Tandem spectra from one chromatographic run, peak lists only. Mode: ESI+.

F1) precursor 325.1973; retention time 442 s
Product m/z | RA
81.0178 | 4
91.0517 | 5
116.1088 | 11
123.1030 | 7
135.1142 | 6
197.0015 | 4
199.1565 | 5
229.1861 | 6
251.1201 | 5
252.2366 | 6
262.2016 | 5
277.2133 | 5
285.3066 | 5
289.1894 | 6
291.1603 | 5
305.2516 | 9
307.2253 | 5
307.2803 | 11
308.2788 | 5
309.1865 | 5
323.2839 | 7
325.1968 | 100

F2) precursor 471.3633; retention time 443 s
Product m/z | RA
81.0697 | 4
99.0873 | 4
125.0941 | 10
143.0747 | 5
171.1017 | 10
185.0067 | 4
187.0997 | 4
188.1307 | 6
189.1117 | 100
190.1175 | 12
195.1441 | 5
217.1305 | 4
233.0810 | 5
263.2325 | 5
265.2572 | 6
283.2474 | 5
287.0836 | 4
311.2522 | 6
329.2141 | 5
436.3539 | 5
469.3200 | 5
469.4613 | 5

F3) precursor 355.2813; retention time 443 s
Product m/z | RA
95.0854 | 67
116.0675 | 32
118.0756 | 58
139.1013 | 40
154.1292 | 44
165.0648 | 44
171.0915 | 57
228.1715 | 44
231.1444 | 27
239.0559 | 38
241.1059 | 50
247.2561 | 37
265.2263 | 41
265.2554 | 35
325.1978 | 39
336.2257 | 27
336.3340 | 32
337.3217 | 100
338.2980 | 37
339.3001 | 50
353.2428 | 50
353.2652 | 40

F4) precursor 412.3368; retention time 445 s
Product m/z | RA
95.0859 | 23
97.0931 | 20
128.0710 | 22
135.0795 | 24
192.1754 | 21
198.1365 | 23
240.2724 | 25
249.2003 | 24
253.1932 | 24
265.2462 | 100
285.1610 | 29
289.1746 | 22
292.2619 | 38
293.1836 | 26
293.2101 | 37
293.2920 | 30
394.2935 | 35
394.3367 | 48
395.3291 | 27
397.3083 | 63
410.3434 | 29
412.3369 | 39

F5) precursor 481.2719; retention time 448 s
Product m/z | RA
117.0773 | 5
137.0530 | 9
153.0907 | 5
179.1478 | 5
183.1104 | 7
193.1156 | 8
201.0906 | 7
202.1023 | 8
203.1181 | 7
205.0874 | 5
207.0943 | 25
208.1049 | 7
293.2053 | 10
295.2227 | 5
307.2916 | 5
350.0541 | 5
405.2368 | 5
423.1591 | 5
423.2000 | 7
479.2630 | 30
479.3309 | 7
481.2704 | 100

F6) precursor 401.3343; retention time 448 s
Product m/z | RA
95.0756 | 15
121.0650 | 22
157.0712 | 9
157.0944 | 11
159.1233 | 11
187.0520 | 10
203.1760 | 11
215.1610 | 10
219.2181 | 11
230.1240 | 12
239.1695 | 11
245.2108 | 11
247.2475 | 11
251.1817 | 10
253.2024 | 15
257.1795 | 14
273.2603 | 13
382.3209 | 12
383.3167 | 30
384.3260 | 16
399.3047 | 51
401.3362 | 100

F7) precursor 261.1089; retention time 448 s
Product m/z | RA
259.2367 | 5
261.1079 | 100

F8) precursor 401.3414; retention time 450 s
Product m/z | RA
120.0741 | 4
121.0620 | 5
155.0763 | 5
159.0980 | 5
159.1189 | 5
161.1296 | 4
163.1519 | 5
166.0854 | 13
171.0791 | 5
173.0522 | 5
175.1139 | 5
199.1026 | 5
201.1487 | 5
239.2384 | 6
254.2083 | 4
281.2294 | 5
285.3158 | 4
315.3024 | 4
342.2957 | 5
365.2611 | 4
399.3118 | 30
401.3388 | 100

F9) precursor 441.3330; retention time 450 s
Product m/z | RA
95.0352 | 10
149.0975 | 11
159.0957 | 11
189.1175 | 12
203.1043 | 10
217.1129 | 12
245.2282 | 10
258.0932 | 10
283.2038 | 12
293.2043 | 79
294.2130 | 11
311.2132 | 18
313.2429 | 11
323.2137 | 11
403.3218 | 11
421.3249 | 28
422.3397 | 13
423.3647 | 33
425.2990 | 13
439.2860 | 19
439.3488 | 20
441.3349 | 100

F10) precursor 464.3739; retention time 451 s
Product m/z | RA
97.0455 | 5
149.0595 | 5
149.0983 | 7
164.1054 | 18
165.0884 | 11
182.0857 | 7
182.1169 | 35
183.1229 | 11
185.1064 | 5
245.1403 | 5
281.2436 | 5
304.2319 | 5
387.3497 | 5
427.3570 | 27
428.3589 | 15
429.3291 | 12
444.3197 | 5
445.3757 | 5
446.3599 | 9
447.3592 | 10
462.3117 | 6
464.3735 | 100

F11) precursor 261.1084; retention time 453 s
Product m/z | RA
136.1040 | 80
139.0691 | 62
216.0895 | 46
245.2250 | 100

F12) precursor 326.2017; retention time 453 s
Product m/z | RA
95.0840 | 57
112.1179 | 51
122.0906 | 51
137.1020 | 44
155.1439 | 59
163.1130 | 43
163.1354 | 57
173.1220 | 52
194.1971 | 78
210.1897 | 46
222.2203 | 54
279.2326 | 100
284.2805 | 50
291.1773 | 77
292.2352 | 45
292.2787 | 58
293.2179 | 55
293.2531 | 42
293.2884 | 46
307.2325 | 92
307.2680 | 50
308.2669 | 58

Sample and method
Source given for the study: environmental samples
MS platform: maXis
Study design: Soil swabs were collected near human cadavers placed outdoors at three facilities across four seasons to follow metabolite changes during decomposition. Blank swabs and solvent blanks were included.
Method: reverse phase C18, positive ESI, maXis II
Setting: temperate forest facility
Treatment: cadaver decomposition
Material: soil swab near human cadaver
Study: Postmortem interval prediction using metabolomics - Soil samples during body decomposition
